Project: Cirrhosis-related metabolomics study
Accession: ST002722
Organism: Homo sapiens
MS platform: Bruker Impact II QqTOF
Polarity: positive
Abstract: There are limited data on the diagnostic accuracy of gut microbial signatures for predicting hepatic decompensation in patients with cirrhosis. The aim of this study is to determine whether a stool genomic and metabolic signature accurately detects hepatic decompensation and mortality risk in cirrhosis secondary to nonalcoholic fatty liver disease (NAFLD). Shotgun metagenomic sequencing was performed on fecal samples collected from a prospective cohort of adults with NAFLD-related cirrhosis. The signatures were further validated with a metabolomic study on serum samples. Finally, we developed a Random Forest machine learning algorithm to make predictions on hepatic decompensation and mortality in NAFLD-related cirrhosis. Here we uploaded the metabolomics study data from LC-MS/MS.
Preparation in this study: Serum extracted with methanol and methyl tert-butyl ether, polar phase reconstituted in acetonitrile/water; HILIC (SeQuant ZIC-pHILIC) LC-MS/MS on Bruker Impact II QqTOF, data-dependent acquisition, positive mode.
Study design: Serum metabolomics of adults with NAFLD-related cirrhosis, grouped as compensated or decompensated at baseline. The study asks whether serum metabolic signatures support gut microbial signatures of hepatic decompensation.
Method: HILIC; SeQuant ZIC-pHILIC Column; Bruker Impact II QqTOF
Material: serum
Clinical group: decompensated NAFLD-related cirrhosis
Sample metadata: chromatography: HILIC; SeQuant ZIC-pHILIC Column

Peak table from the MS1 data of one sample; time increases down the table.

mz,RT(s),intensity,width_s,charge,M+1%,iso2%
239.149,38,7.6e2,31,-,-,-
664.460,38,6.2e2,18,-,-,-
168.071,40,4.6e2,5,-,-,-
240.054,40,7.6e2,33,-,-,-
128.027,40,5.1e2,39,-,-,-
241.002,42,9.4e2,12,-,-,-
136.062,42,6.1e2,14,-,-,-
163.133,44,7.3e2,49,-,-,-
126.056,44,6.5e2,16,-,-,-
166.098,44,5.4e2,24,-,-,-
345.207,45,6.3e2,7,-,-,-
388.255,45,5.4e2,15,-,-,-
210.088,46,8.0e2,47,-,-,-
419.317,46,5.4e2,3,-,-,-
153.067,48,6.3e2,23,-,-,-
166.098,48,5.4e2,24,-,-,-
210.084,50,1.0e3,7,-,-,-
211.170,50,5.1e2,9,-,-,-
244.191,50,4.9e2,11,-,-,-
141.115,50,4.3e2,8,-,-,-
213.149,51,4.7e2,11,-,-,-
348.312,53,6.1e2,21,-,-,-
426.212,53,5.3e2,13,-,-,-
333.180,53,4.3e2,14,-,-,-
340.037,54,6.3e2,4,-,-,-
115.073,54,5.3e2,11,-,-,-
185.119,54,5.3e2,10,-,-,-
561.313,54,3.7e2,13,-,-,-
181.073,54,6.0e2,5,-,-,-
133.106,54,5.5e2,9,-,-,-
378.085,54,4.2e2,7,-,-,-
246.207,55,8.9e2,27,-,-,-
240.055,55,6.5e2,17,-,-,-
621.396,55,5.7e2,11,-,-,-
325.309,55,5.2e2,7,-,-,-
109.101,55,4.6e2,7,-,-,-
279.157,55,4.6e2,8,-,-,-
293.139,55,4.3e2,4,-,-,-
255.231,57,7.2e2,20,-,-,-
73.065,57,6.6e2,40,-,-,-
107.071,57,4.7e2,17,-,-,-
315.231,57,1.1e3,25,-,-,-
241.004,57,6.6e2,19,-,-,-
119.088,57,5.8e2,39,-,-,-
419.316,57,5.3e2,16,-,-,-
296.117,59,7.2e2,27,-,-,-
126.056,61,7.2e2,23,-,-,-
123.056,61,6.3e2,20,-,-,-
141.114,61,5.7e2,18,-,-,-
244.190,61,6.2e2,9,-,-,-
664.462,61,6.0e2,10,-,-,-
144.103,61,5.7e2,19,-,-,-
348.313,61,5.4e2,16,-,-,-
185.154,61,5.3e2,20,-,-,-
347.197,63,8.4e2,51,-,-,-
159.066,63,6.9e2,11,-,-,-
211.170,63,4.9e2,15,-,-,-
168.075,63,5.7e2,10,-,-,-
241.180,63,4.7e2,4,-,-,-
115.070,64,7.6e2,9,-,-,-
144.103,64,5.7e2,19,-,-,-
152.082,64,4.8e2,7,-,-,-
133.105,65,5.2e2,7,-,-,-
110.061,65,4.6e2,13,-,-,-
199.169,65,7.8e2,20,-,-,-
329.210,67,5.1e2,13,-,-,-
682.483,67,4.3e2,4,-,-,-
416.214,68,1.0e3,7,-,-,-
283.261,70,5.3e2,11,-,-,-
588.358,72,1.1e3,13,-,-,-
89.060,72,5.5e2,26,-,-,-
546.349,74,1.5e3,11,-,-,-
412.179,74,1.4e3,11,-,-,-
512.342,74,1.2e3,8,-,-,-
479.284,74,1.1e3,11,-,-,-
498.325,74,7.3e2,10,-,-,-
309.173,77,2.6e3,11,-,-,-
344.226,77,2.3e3,13,-,-,-
330.210,77,1.9e3,13,-,-,-
326.200,77,1.6e3,8,-,-,-
465.302,77,1.2e3,13,-,-,-
426.198,77,1.0e3,13,-,-,-
463.288,77,5.8e2,21,-,-,-
478.309,77,4.3e2,13,-,-,-
442.226,80,1.1e3,12,-,-,-
213.127,80,1.0e3,11,-,-,-
562.342,80,8.5e2,12,-,-,-
514.327,80,6.9e2,20,-,-,-
439.358,80,6.1e2,19,-,-,-
495.280,83,2.0e3,22,1,39,-
440.101,83,1.9e3,11,-,-,-
300.160,83,1.4e3,12,-,-,-
497.293,85,1.4e3,23,-,-,-
390.268,85,1.0e3,12,-,-,-
518.241,85,9.2e2,13,-,-,-
537.327,85,5.9e2,29,-,-,-
354.101,88,1.7e3,14,-,-,-
250.039,88,1.5e3,10,-,-,-
274.141,88,8.0e2,16,-,-,-
153.057,88,6.0e2,12,-,-,-
513.286,88,5.0e2,18,-,-,-
298.274,90,1.4e3,10,-,-,-
388.252,90,1.2e3,18,-,-,-
602.409,90,9.0e2,15,-,-,-
360.223,90,5.8e2,10,-,-,-
544.257,93,1.0e3,12,-,-,-
574.380,93,8.2e2,21,1,50,-
600.394,93,6.7e2,16,-,-,-
516.335,93,6.5e2,13,-,-,-
610.411,93,6.3e2,18,-,-,-
626.409,95,9.4e2,16,-,-,-
556.365,95,8.6e2,21,-,-,-
520.310,95,7.6e2,13,-,-,-
518.353,95,7.1e2,10,-,-,-
555.348,95,5.0e2,15,-,-,-
530.316,95,7.9e2,27,-,-,-
528.332,95,6.7e2,12,-,-,-
644.420,95,5.6e2,9,-,-,-
554.354,96,1.0e3,16,-,-,-
618.405,96,8.6e2,15,-,-,-
332.190,96,8.1e2,19,-,-,-
765.415,96,5.5e2,8,-,-,-
223.075,97,1.6e3,6,-,-,-
598.384,97,5.2e2,14,-,-,-
570.349,98,9.2e2,12,-,-,-
446.222,98,8.4e2,6,-,-,-
526.266,101,1.5e3,7,-,-,-
231.044,101,1.3e3,6,-,-,-
717.389,101,1.6e3,6,2,48,-
476.247,101,5.8e2,7,-,-,-
476.196,104,1.8e3,7,-,-,-
926.268,110,1.9e3,9,-,-,-
925.268,110,1.5e3,9,-,-,-
601.432,113,2.6e3,12,-,-,-
469.389,116,2.8e3,23,-,-,-
747.527,116,2.7e3,24,-,-,-
539.431,116,2.6e3,32,-,-,-
725.506,116,2.6e3,41,-,-,-
583.078,116,2.6e3,12,3,89,-
552.889,119,2.7e3,14,-,-,-
641.779,119,2.7e3,18,3,88,-
563.731,119,2.5e3,15,-,-,-
457.325,119,2.4e3,23,-,-,-
549.054,119,2.2e3,12,-,-,-
607.757,119,2.1e3,12,-,-,-
617.761,119,2.1e3,18,-,-,-
778.207,119,1.8e3,29,-,-,-
661.127,122,2.8e3,20,-,-,-
494.344,122,2.8e3,23,-,-,-
622.434,122,2.8e3,23,3,100,-
666.463,122,2.8e3,38,-,-,-
597.753,122,2.7e3,14,-,-,-
593.082,122,2.6e3,17,3,82,-
662.955,122,2.6e3,12,-,-,-
637.446,122,2.6e3,38,-,-,-
932.136,122,2.6e3,12,-,-,-
729.173,122,2.6e3,26,3,113,-
432.261,122,2.5e3,12,-,-,-
795.555,122,2.4e3,35,-,-,-
295.108,122,2.4e3,26,-,-,-
651.121,122,2.4e3,14,-,-,-
838.070,122,2.2e3,12,-,-,-
631.777,122,2.1e3,14,-,-,-
709.491,122,2.0e3,32,3,109,-
578.743,122,2.0e3,12,-,-,-
685.476,125,2.8e3,18,-,-,-
671.133,125,2.8e3,18,3,112,-
675.804,125,2.7e3,23,3,74,-
809.558,125,2.7e3,23,-,-,-
651.787,125,2.7e3,23,-,-,-
636.447,125,2.6e3,17,-,-,-
652.451,125,2.5e3,24,-,-,-
860.595,125,2.4e3,18,-,-,-
598.415,125,2.4e3,12,-,-,-
695.148,125,2.4e3,20,3,110,-
705.153,125,2.3e3,18,-,-,-
627.104,125,2.3e3,23,3,126,-
646.783,125,2.3e3,12,3,104,-
699.820,125,2.2e3,21,3,104,-
714.829,125,2.1e3,23,3,101,-
743.849,125,2.1e3,18,-,-,-
575.395,125,2.1e3,24,-,-,-
748.854,125,2.0e3,18,-,-,-
686.140,125,1.9e3,15,-,-,-
763.196,125,1.9e3,18,-,-,-
336.326,125,1.9e3,12,-,-,-
608.420,125,1.8e3,15,-,-,-
216.123,128,2.8e3,12,-,-,-
773.537,128,2.7e3,32,-,-,-
235.154,128,2.7e3,12,-,-,-
831.576,128,2.5e3,21,-,-,-
710.492,128,2.5e3,32,-,-,-
255.160,128,2.3e3,24,-,-,-
753.856,128,2.3e3,21,3,105,-
487.338,128,2.2e3,35,-,-,-
797.217,128,2.1e3,26,3,100,-
691.141,128,1.9e3,15,-,-,-
846.584,128,1.8e3,24,-,-,-
719.833,128,1.8e3,23,3,143,-
185.081,131,2.7e3,15,-,-,-
739.183,131,2.4e3,26,3,95,-
826.570,131,2.0e3,29,-,-,-
812.563,131,1.9e3,18,-,-,-
606.409,134,2.8e3,24,-,-,-
339.238,134,2.8e3,15,-,-,-
708.482,134,2.6e3,24,-,-,-
191.128,134,2.4e3,21,-,-,-
289.202,134,2.4e3,18,-,-,-
686.478,134,2.3e3,35,-,-,-
730.506,134,2.3e3,42,-,-,-
817.567,134,1.8e3,35,-,-,-
239.165,134,1.7e3,18,-,-,-
663.267,137,2.7e3,35,-,-,-
611.287,137,2.6e3,32,-,-,-
486.331,137,2.5e3,15,-,-,-
650.440,137,2.4e3,24,-,-,-
774.536,137,1.7e3,41,-,-,-
437.374,137,1.4e3,18,-,-,-
298.223,140,2.7e3,12,-,-,-
612.294,140,2.3e3,41,-,-,-
442.304,140,2.2e3,12,-,-,-
221.153,140,2.0e3,21,-,-,-
135.102,143,2.4e3,15,-,-,-
398.276,143,2.2e3,12,-,-,-
574.383,143,2.2e3,12,-,-,-
504.338,143,1.9e3,18,-,-,-
711.494,143,1.5e3,21,-,-,-
723.005,143,1.4e3,21,-,-,-
763.285,143,1.4e3,41,-,-,-
211.134,143,1.2e3,27,-,-,-
197.118,146,2.4e3,18,-,-,-
472.316,146,2.0e3,24,-,-,-
701.490,146,2.0e3,38,-,-,-
559.379,146,1.5e3,24,-,-,-
748.026,146,1.1e3,36,-,-,-
813.824,146,9.6e2,30,-,-,-
604.396,148,2.5e3,12,-,-,-
402.270,148,1.8e3,18,-,-,-
428.288,148,1.7e3,21,-,-,-
958.412,148,1.7e3,27,-,-,-
446.300,148,1.6e3,15,-,-,-
147.102,148,1.5e3,15,-,-,-
755.776,148,1.4e3,30,-,-,-
770.040,148,1.3e3,30,-,-,-
712.245,148,1.1e3,21,-,-,-
358.243,151,2.8e3,15,-,-,-
458.297,151,2.7e3,12,-,-,-
297.191,151,2.6e3,15,-,-,-
414.271,151,2.4e3,12,-,-,-
546.351,151,1.9e3,15,-,-,-
461.276,151,1.8e3,12,-,-,-
590.375,151,1.3e3,18,-,-,-
741.764,151,1.1e3,44,-,-,-
796.052,151,9.5e2,21,-,-,-
270.192,154,2.3e3,12,-,-,-
696.440,154,2.2e3,15,-,-,-
615.280,154,1.9e3,59,1,52,-
478.198,154,1.7e3,91,-,-,-
445.289,154,1.4e3,15,-,-,-
576.364,154,1.3e3,21,-,-,-
532.335,154,1.3e3,12,-,-,-
489.312,154,1.2e3,24,-,-,-
129.055,154,1.1e3,18,-,-,-
810.815,154,7.9e2,24,-,-,-
686.299,157,2.3e3,30,1,43,-
444.281,157,2.3e3,18,-,-,-
400.255,157,2.0e3,18,-,-,-
171.113,157,1.9e3,12,-,-,-
125.108,157,1.9e3,12,-,-,-
356.229,157,1.7e3,15,-,-,-
216.160,157,1.5e3,15,-,-,-
251.139,157,1.4e3,27,-,-,-
480.215,157,1.3e3,21,-,-,-
697.483,157,1.3e3,24,-,-,-
770.290,157,1.1e3,27,-,-,-
803.310,157,1.1e3,50,-,-,-
139.076,157,9.1e2,24,-,-,-
760.276,157,8.9e2,38,-,-,-
695.490,157,8.0e2,29,-,-,-
347.124,160,2.2e3,21,-,-,-
658.265,160,1.2e3,53,-,-,-
710.299,160,9.3e2,15,-,-,-
577.370,160,8.6e2,64,-,-,-
701.690,160,7.7e2,32,-,-,-
105.037,163,2.6e3,15,-,-,-
327.203,163,2.3e3,15,-,-,-
115.095,163,2.1e3,12,-,-,-
237.125,163,2.0e3,21,-,-,-
285.123,163,1.9e3,15,-,-,-
550.346,163,1.0e3,38,-,-,-
707.298,163,9.2e2,53,-,-,-
814.065,163,8.8e2,32,-,-,-
617.267,163,8.5e2,27,-,-,-
655.459,163,7.7e2,18,-,-,-
667.260,163,7.3e2,41,-,-,-
742.122,163,6.9e2,32,-,-,-
287.185,166,1.9e3,12,-,-,-
342.212,166,1.4e3,18,-,-,-
503.317,166,1.3e3,33,-,-,-
861.349,166,8.0e2,29,-,-,-
501.309,169,2.5e3,76,-,-,-
105.070,169,1.5e3,24,-,-,-
483.297,169,1.3e3,56,-,-,-
795.549,169,9.0e2,27,-,-,-
687.292,169,8.8e2,47,-,-,-
745.127,169,7.5e2,41,-,-,-
235.118,172,2.7e3,12,-,-,-
135.102,172,2.6e3,15,-,-,-
271.154,172,2.2e3,18,-,-,-
217.108,172,2.2e3,15,-,-,-
742.408,172,2.0e3,32,1,63,-
534.316,172,1.8e3,21,-,-,-
319.129,172,1.5e3,18,-,-,-
185.117,172,1.5e3,27,-,-,-
578.339,172,1.3e3,21,-,-,-
830.430,172,1.0e3,15,-,-,-
742.519,172,1.0e3,99,-,-,-
281.161,172,9.4e2,12,-,-,-
622.368,172,8.5e2,12,-,-,-
911.391,172,8.4e2,53,-,-,-
733.314,172,6.9e2,21,-,-,-
230.140,175,2.7e3,17,-,-,-
490.286,175,2.5e3,15,-,-,-
212.165,175,2.4e3,17,-,-,-
305.114,175,2.3e3,17,-,-,-
255.113,175,1.6e3,35,-,-,-
313.119,175,1.6e3,20,-,-,-
855.553,175,1.5e3,21,-,-,-
944.601,175,1.4e3,29,-,-,-
836.578,175,1.1e3,44,-,-,-
167.107,175,1.1e3,53,-,-,-
666.467,175,7.9e2,35,-,-,-
751.322,175,7.5e2,38,-,-,-
390.147,175,7.4e2,58,-,-,-
143.108,175,7.3e2,35,-,-,-
752.522,175,7.3e2,29,-,-,-
928.586,175,7.0e2,21,-,-,-
472.218,178,2.4e3,26,-,-,-
402.234,178,2.2e3,20,-,-,-
446.260,178,2.1e3,26,-,-,-
800.415,178,1.5e3,26,-,-,-
107.070,178,1.5e3,17,-,-,-
672.297,178,1.4e3,32,-,-,-
740.425,178,1.1e3,26,-,-,-
748.324,178,1.1e3,23,-,-,-
654.444,178,8.4e2,18,-,-,-
692.488,178,7.4e2,12,-,-,-
506.319,178,6.9e2,15,-,-,-
678.409,178,6.6e2,23,-,-,-
915.398,178,5.8e2,38,-,-,-
482.295,181,2.6e3,79,-,-,-
634.381,181,1.5e3,32,-,-,-
194.082,181,1.4e3,15,-,-,-
330.156,181,1.3e3,38,-,-,-
502.308,181,1.2e3,47,-,-,-
728.391,181,1.1e3,35,1,55,-
726.411,181,1.1e3,23,-,-,-
253.138,181,1.0e3,44,-,-,-
277.164,181,9.3e2,20,-,-,-
719.996,181,7.9e2,26,-,-,-
612.411,181,7.0e2,47,-,-,-
1002.604,181,6.4e2,26,-,-,-
829.077,181,6.1e2,32,-,-,-
629.296,184,1.4e3,17,-,-,-
652.446,184,1.3e3,41,-,-,-
184.135,184,1.2e3,14,-,-,-
672.281,184,1.2e3,62,-,-,-
358.207,184,1.1e3,29,-,-,-
462.291,184,1.0e3,14,-,-,-
179.082,184,9.7e2,14,-,-,-
737.511,184,7.8e2,58,-,-,-
947.603,184,7.6e2,38,-,-,-
418.265,184,7.5e2,12,-,-,-
115.112,184,7.4e2,38,-,-,-
745.511,184,7.2e2,32,-,-,-
162.057,184,6.8e2,23,-,-,-
198.149,187,2.8e3,12,-,-,-
832.443,187,1.7e3,41,-,-,-
794.554,187,7.4e2,26,-,-,-
791.557,187,7.1e2,38,-,-,-
616.263,187,7.0e2,14,-,-,-
727.711,187,6.8e2,26,-,-,-
865.352,187,6.2e2,29,-,-,-
668.435,187,6.0e2,15,-,-,-
482.348,187,5.7e2,29,-,-,-
786.351,187,5.5e2,23,-,-,-
661.287,187,4.8e2,23,-,-,-
347.161,190,1.4e3,52,-,-,-
613.266,190,1.3e3,58,-,-,-
911.401,190,1.1e3,53,1,76,73
912.402,190,1.0e3,35,1,77,-
648.239,190,9.0e2,18,-,-,-
359.221,190,8.3e2,23,-,-,-
807.312,190,8.2e2,23,-,-,-
670.463,190,7.3e2,70,-,-,-
681.278,190,7.2e2,26,-,-,-
757.127,190,6.3e2,29,-,-,-
263.149,193,2.0e3,14,-,-,-
392.162,193,1.7e3,78,-,-,-
243.122,193,9.8e2,14,-,-,-
